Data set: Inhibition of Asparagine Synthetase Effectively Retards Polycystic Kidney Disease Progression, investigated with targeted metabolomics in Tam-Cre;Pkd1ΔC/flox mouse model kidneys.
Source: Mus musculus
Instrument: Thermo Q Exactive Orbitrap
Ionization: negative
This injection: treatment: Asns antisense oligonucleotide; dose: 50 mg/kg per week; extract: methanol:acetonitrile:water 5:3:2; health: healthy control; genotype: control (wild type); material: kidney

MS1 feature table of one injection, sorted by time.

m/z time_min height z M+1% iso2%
84.045 1.83 7.1e4 - - -
82.041 1.83 6.7e4 - - -
285.134 1.83 6.4e4 - - -
247.137 1.83 5.3e4 - - -
229.145 1.83 4.8e5 1 12 -
187.134 1.83 4.5e5 1 14 -
112.986 1.83 4.3e5 - - -
335.060 1.83 3.4e5 - - -
537.665 1.83 2.8e5 2 56 -
194.906 1.83 2.8e5 - - -
149.061 1.83 2.0e5 - - -
434.991 1.83 9.8e4 - - -
526.259 1.83 9.6e4 - - -
252.161 1.83 9.2e4 - - -
303.145 1.83 8.7e4 - - -
416.980 1.83 8.7e4 - - -
114.020 1.83 8.0e4 - - -
524.657 1.83 8.0e4 - - -
235.137 1.83 7.2e4 - - -
289.129 1.83 6.7e4 - - -
272.133 1.83 6.5e4 - - -
235.101 1.83 6.4e4 - - -
199.098 1.83 5.8e4 - - -
319.140 1.83 5.4e4 - - -
330.134 1.84 2.7e5 - - -
345.050 1.84 2.2e5 - - -
287.087 1.84 1.4e5 - - -
185.082 1.84 1.3e5 - - -
363.060 1.84 1.2e5 - - -
341.000 1.84 1.2e5 - - -
317.124 1.84 1.1e5 - - -
157.069 1.84 9.5e4 - - -
377.076 1.84 9.5e4 - - -
269.103 1.84 8.2e4 - - -
351.185 1.84 6.9e4 - - -
302.073 1.84 5.6e5 - - -
160.936 1.84 5.1e5 - - -
249.153 1.84 3.9e5 1 15 -
300.044 1.84 2.7e5 - - -
353.032 1.84 1.6e5 - - -
362.970 1.84 1.5e5 - - -
380.051 1.84 1.4e5 - - -
318.980 1.84 1.4e5 - - -
271.119 1.84 1.2e5 - - -
307.065 1.84 1.0e5 - - -
445.138 1.84 9.5e4 - - -
305.161 1.84 9.3e4 - - -
313.148 1.84 9.2e4 - - -
146.966 1.84 8.4e4 - - -
93.001 1.84 8.2e4 - - -
423.239 1.84 7.5e4 - - -
161.936 1.84 6.6e4 - - -
596.301 1.84 5.7e4 - - -
356.016 1.84 5.4e4 - - -
501.665 1.85 4.4e5 2 40 -
301.041 1.85 2.5e5 - - -
344.153 1.85 1.6e5 - - -
325.148 1.85 1.1e5 - - -
257.103 1.85 1.1e5 - - -
367.032 1.85 1.0e5 - - -
223.101 1.85 8.8e4 - - -
381.048 1.85 7.9e4 - - -
343.140 1.85 6.1e5 1 18 -
514.673 1.85 5.9e5 2 53 -
449.150 1.85 1.9e5 1 24 -
377.022 1.85 1.8e5 - - -
281.088 1.85 1.2e5 - - -
333.111 1.85 1.1e5 - - -
345.156 1.85 8.7e4 - - -
389.218 1.85 6.4e4 - - -
521.119 1.85 6.1e4 - - -
286.083 1.86 6.3e5 - - -
117.929 1.86 6.0e5 1 7 -
89.024 1.86 2.9e5 - - -
340.002 1.86 2.5e5 - - -
313.129 1.86 1.9e5 - - -
276.054 1.86 1.9e5 - - -
159.939 1.86 1.3e5 - - -
387.202 1.86 1.0e5 - - -
241.108 1.86 9.1e4 - - -
242.074 1.86 8.4e4 - - -
201.906 1.86 5.9e4 - - -
342.000 1.86 5.7e4 - - -
99.009 1.86 5.4e4 - - -
251.129 1.86 5.4e4 - - -
303.073 1.86 5.4e4 - - -
301.159 1.86 2.5e5 - - -
333.156 1.86 1.2e5 - - -
321.081 1.86 1.2e5 - - -
317.161 1.86 1.2e5 - - -
259.155 1.86 9.5e4 - - -
278.051 1.86 9.1e4 - - -
337.009 1.86 8.4e4 - - -
222.067 1.86 8.4e4 - - -
321.156 1.86 7.9e4 - - -
331.176 1.86 6.7e4 - - -
373.150 1.86 6.1e4 - - -
375.202 1.86 6.0e4 - - -
273.153 1.86 5.9e4 - - -
359.135 1.86 5.6e4 - - -
267.073 1.87 2.0e5 - - -
412.966 1.87 2.1e5 - - -
368.976 1.87 1.5e5 - - -
230.122 1.87 1.4e5 - - -
327.164 1.87 1.4e5 - - -
326.122 1.87 1.4e5 1 26 -
383.010 1.87 6.9e4 - - -
241.081 1.88 2.5e5 - - -
591.354 1.88 1.8e5 - - -
269.131 1.88 1.7e5 - - -
237.117 1.88 1.5e5 - - -
485.682 1.88 1.2e5 - - -
113.061 1.88 8.9e4 - - -
347.171 1.88 7.2e4 - - -
325.166 1.88 6.7e4 - - -
256.846 1.88 6.4e4 - - -
251.113 1.88 5.6e4 - - -
278.055 1.88 5.5e4 - - -
68.996 1.88 5.3e4 - - -
121.030 1.88 5.2e5 1 10 -
473.682 1.88 9.1e4 - - -
99.045 1.88 7.8e4 - - -
573.292 1.88 7.3e4 - - -
392.211 1.88 6.9e4 - - -
287.169 1.88 6.8e4 - - -
302.099 1.88 5.8e4 - - -
371.171 1.88 5.8e4 - - -
293.143 1.88 5.5e5 - - -
112.986 1.88 4.7e5 - - -
146.025 1.88 3.3e5 - - -
307.195 1.88 1.8e5 - - -
293.179 1.88 1.5e5 - - -
155.071 1.88 9.6e4 - - -
343.159 1.88 8.6e4 - - -
240.160 1.88 7.7e4 - - -
564.331 1.89 6.1e5 1 34 -
285.117 1.89 2.3e5 - - -
106.041 1.89 2.0e5 - - -
295.137 1.89 2.0e5 - - -
211.134 1.89 1.4e5 - - -
239.071 1.89 1.0e5 - - -
263.169 1.89 1.0e5 - - -
320.190 1.89 1.0e5 - - -
379.216 1.89 6.3e4 - - -
110.036 1.89 6.0e4 - - -
275.169 1.89 5.1e5 1 17 -
201.113 1.89 2.7e5 - - -
482.261 1.89 2.6e5 - - -
201.150 1.89 2.5e5 - - -
305.033 1.89 2.0e5 - - -
436.283 1.89 1.7e5 - - -
135.045 1.89 1.5e5 - - -
315.145 1.89 1.5e5 - - -
341.179 1.89 1.4e5 - - -
310.164 1.89 1.4e5 - - -
153.092 1.89 1.3e5 - - -
359.171 1.89 1.1e5 - - -
261.026 1.89 1.0e5 - - -
353.179 1.89 9.9e4 - - -
403.234 1.89 9.5e4 - - -
526.351 1.89 9.2e4 - - -
255.010 1.89 8.4e4 - - -
255.160 1.89 8.1e4 - - -
421.148 1.89 7.7e4 - - -
264.158 1.89 7.1e4 - - -
453.234 1.89 7.0e4 - - -
267.160 1.89 6.8e4 - - -
403.197 1.89 5.6e4 - - -
375.166 1.89 5.3e4 - - -
185.118 1.90 4.4e5 1 13 -
540.367 1.90 2.1e5 1 26 -
101.024 1.90 1.7e5 - - -
446.170 1.90 1.5e5 - - -
342.101 1.90 1.4e5 - - -
371.214 1.90 1.1e5 - - -
315.175 1.90 9.4e4 - - -
324.179 1.90 9.2e4 - - -
373.187 1.90 8.9e4 - - -
286.202 1.90 7.7e4 - - -
193.087 1.90 6.9e4 - - -
225.150 1.90 6.9e4 - - -
304.036 1.90 6.2e4 - - -
278.153 1.90 5.5e4 - - -
112.986 1.90 4.6e5 - - -
356.244 1.90 2.6e5 - - -
182.989 1.90 2.1e5 - - -
283.137 1.90 2.0e5 - - -
304.213 1.90 1.3e5 - - -
209.103 1.90 8.5e4 - - -
354.175 1.90 7.5e4 - - -
358.206 1.90 7.4e4 - - -
80.917 1.91 4.9e5 - - -
160.936 1.91 4.3e5 - - -
534.984 1.91 1.9e5 - - -
246.153 1.91 1.9e5 - - -
329.233 1.91 1.7e5 - - -
506.989 1.91 1.2e5 - - -
345.172 1.91 3.2e5 - - -
199.134 1.91 2.7e5 - - -
225.062 1.91 2.0e5 - - -
418.227 1.91 8.3e4 - - -
213.056 1.91 5.2e4 - - -
568.362 1.92 2.8e5 1 34 -
555.376 1.92 2.4e5 - - -
69.296 1.92 1.3e5 - - -
520.268 1.92 1.2e5 - - -
301.129 1.92 9.0e4 - - -
238.102 1.92 7.3e4 - - -
385.229 1.92 6.5e4 - - -
392.977 1.92 6.5e4 - - -
377.110 1.92 5.3e5 1 18 -
289.184 1.92 5.0e5 1 25 -
595.289 1.92 4.6e5 1 28 -
359.066 1.92 4.1e5 - - -
263.165 1.92 3.7e5 - - -
216.854 1.92 3.0e5 - - -
414.232 1.92 2.5e5 - - -
661.366 1.92 1.9e5 1 50 -
685.456 1.92 8.7e4 - - -
355.195 1.92 8.7e4 - - -
343.176 1.92 7.6e4 - - -
607.480 1.92 7.4e4 - - -
205.107 1.92 7.0e4 - - -
371.207 1.92 6.7e4 - - -
217.854 1.92 5.7e4 - - -
221.958 1.92 5.3e4 - - -
283.104 1.92 4.4e5 - - -
568.268 1.92 3.2e5 1 46 -
365.073 1.92 2.9e5 - - -
266.148 1.92 2.8e5 - - -
68.810 1.92 1.8e5 - - -
649.330 1.92 1.7e5 - - -
397.078 1.92 1.7e5 - - -
144.045 1.92 1.6e5 - - -
479.302 1.92 1.6e5 - - -
719.214 1.92 1.1e5 - - -
79.958 1.92 8.6e4 - - -
284.103 1.92 6.7e4 - - -
664.420 1.92 5.4e4 - - -
129.092 1.93 5.0e5 - - -
587.308 1.93 3.2e5 - - -
239.067 1.93 2.4e5 - - -
249.150 1.93 2.1e5 - - -
333.135 1.93 1.8e5 - - -
313.114 1.93 1.5e5 - - -
365.140 1.93 1.1e5 - - -
161.914 1.93 1.1e5 - - -
119.035 1.93 1.0e5 - - -
223.028 1.93 7.7e4 - - -
254.176 1.93 7.6e4 - - -
444.243 1.93 6.8e4 - - -
573.343 1.93 6.5e4 - - -
531.284 1.93 6.1e4 - - -
162.104 1.93 5.9e4 - - -
327.145 1.93 5.4e4 - - -
387.166 1.93 5.4e4 - - -
359.187 1.93 2.6e5 1 24 -
106.041 1.93 2.4e5 - - -
270.208 1.93 1.6e5 - - -
253.093 1.93 1.4e5 - - -
239.093 1.93 1.1e5 - - -
596.393 1.93 5.2e4 - - -
420.243 1.94 6.1e5 1 19 -
321.174 1.94 4.5e5 - - -
391.125 1.94 3.9e5 - - -
253.145 1.94 3.5e5 - - -
79.957 1.94 2.8e5 - - -
373.203 1.94 1.5e5 - - -
321.211 1.94 9.5e4 - - -
209.155 1.94 8.3e4 - - -
331.176 1.94 8.0e4 - - -
529.305 1.94 7.2e4 - - -
179.071 1.94 7.2e4 - - -
417.228 1.94 5.8e5 1 29 -
243.160 1.94 3.6e5 - - -
323.169 1.94 3.0e5 - - -
621.305 1.94 2.5e5 1 37 -
675.382 1.94 1.8e5 1 62 -
592.306 1.94 1.2e5 - - -
72.800 1.94 9.4e4 - - -
389.189 1.94 5.4e4 - - -
405.228 1.95 1.2e5 - - -
417.214 1.95 1.2e5 - - -
360.221 1.95 1.1e5 - - -
603.376 1.95 9.6e4 - - -
568.306 1.95 8.8e4 - - -
238.098 1.95 8.5e4 - - -
645.305 1.95 8.3e4 - - -
297.120 1.95 3.7e5 - - -
531.273 1.95 2.9e5 - - -
496.268 1.95 2.6e5 - - -
411.094 1.95 2.2e5 - - -
462.299 1.95 2.1e5 1 34 -
379.156 1.95 1.6e5 - - -
393.172 1.95 1.3e5 - - -
183.013 1.95 1.2e5 - - -
552.274 1.95 1.0e5 - - -
655.198 1.95 9.8e4 - - -
287.186 1.95 9.6e4 - - -
607.198 1.95 8.8e4 - - -
401.218 1.95 8.5e4 - - -
570.284 1.95 6.5e4 - - -
371.171 1.95 5.7e4 - - -
243.124 1.95 5.3e4 - - -
138.020 1.96 5.8e5 - - -
434.237 1.96 5.7e5 1 25 -
597.305 1.96 4.5e5 1 33 -
528.273 1.96 2.8e5 - - -
522.284 1.96 1.8e5 1 33 -
500.278 1.96 1.2e5 - - -
328.195 1.96 1.2e5 - - -
271.155 1.96 9.3e4 - - -
610.409 1.96 6.7e4 - - -
399.202 1.96 5.5e4 - - -
432.221 1.96 3.6e5 1 27 -
386.237 1.96 3.4e5 1 19 -
410.237 1.96 3.0e5 1 17 -
329.197 1.96 3.0e5 - - -
398.237 1.96 2.7e5 1 30 -
337.185 1.96 1.8e5 - - -
332.174 1.96 1.0e5 - - -
208.109 1.97 2.2e5 - - -
256.192 1.97 1.3e5 - - -
317.215 1.97 1.0e5 - - -
802.560 1.97 8.1e4 - - -
329.176 1.97 1.6e5 - - -
689.398 1.97 1.5e5 1 36 -
295.086 1.97 1.2e5 - - -
354.211 1.97 1.2e5 - - -
405.141 1.97 1.2e5 - - -
208.105 1.97 1.1e5 - - -
369.220 1.97 1.0e5 - - -
118.016 1.97 7.5e4 - - -
159.066 1.97 6.4e4 - - -
136.863 1.97 6.4e4 - - -
201.077 1.97 5.7e4 - - -
556.268 1.97 5.0e5 1 36 -
557.288 1.97 3.0e5 1 36 -
106.041 1.97 2.8e5 - - -
580.268 1.97 2.4e5 - - -
483.273 1.97 2.3e5 - - -
425.109 1.97 1.9e5 - - -
335.190 1.97 1.9e5 - - -
329.233 1.97 1.4e5 - - -
168.030 1.97 1.2e5 - - -
808.550 1.97 1.1e5 - - -
269.046 1.97 9.9e4 - - -
341.179 1.97 9.5e4 - - -
805.579 1.97 9.5e4 - - -
389.292 1.97 9.3e4 - - -
81.296 1.97 9.2e4 - - -
855.595 1.97 9.1e4 - - -
624.315 1.97 7.0e4 - - -
227.202 1.97 5.5e4 - - -
362.237 1.98 3.9e5 - - -
277.144 1.98 3.3e5 - - -
323.190 1.98 3.1e5 - - -
177.092 1.98 2.8e5 - - -
272.169 1.98 2.0e5 - - -
374.201 1.98 1.5e5 - - -
874.561 1.98 1.3e5 1 61 -
377.299 1.98 1.3e5 - - -
407.187 1.98 9.1e4 - - -
225.113 1.98 5.3e4 - - -
743.542 1.98 5.3e4 - - -
509.289 1.98 5.2e5 1 27 -
745.550 1.98 4.9e5 1 45 -
713.352 1.98 3.5e5 1 36 -
258.153 1.98 2.8e5 - - -
839.564 1.98 9.2e4 - - -
764.545 1.98 8.5e4 - - -
749.572 1.98 7.9e4 - - -
239.095 1.98 6.0e4 - - -
485.279 1.99 4.6e5 - - -
303.200 1.99 3.2e5 - - -
436.253 1.99 2.1e5 - - -
529.305 1.99 2.0e5 - - -
804.576 1.99 1.8e5 - - -
852.574 1.99 1.7e5 - - -
313.145 1.99 1.7e5 - - -
255.160 1.99 1.1e5 - - -
566.383 1.99 1.0e5 - - -
448.241 1.99 8.7e4 - - -
380.227 1.99 8.3e4 - - -
814.561 1.99 8.1e4 - - -
151.149 1.99 7.9e4 - - -
876.574 1.99 7.2e4 - - -
237.150 1.99 7.2e4 - - -
415.197 1.99 7.0e4 - - -
317.161 1.99 6.5e4 - - -
401.182 1.99 6.3e4 - - -
199.134 1.99 5.3e5 1 13 -
485.249 1.99 4.7e5 2 51 -
388.253 1.99 4.4e5 1 20 -
866.589 1.99 4.0e5 - - -
638.331 1.99 2.8e5 - - -
822.566 1.99 2.4e5 1 55 -
409.236 1.99 2.3e5 - - -
573.330 1.99 1.9e5 - - -
299.186 1.99 1.8e5 - - -
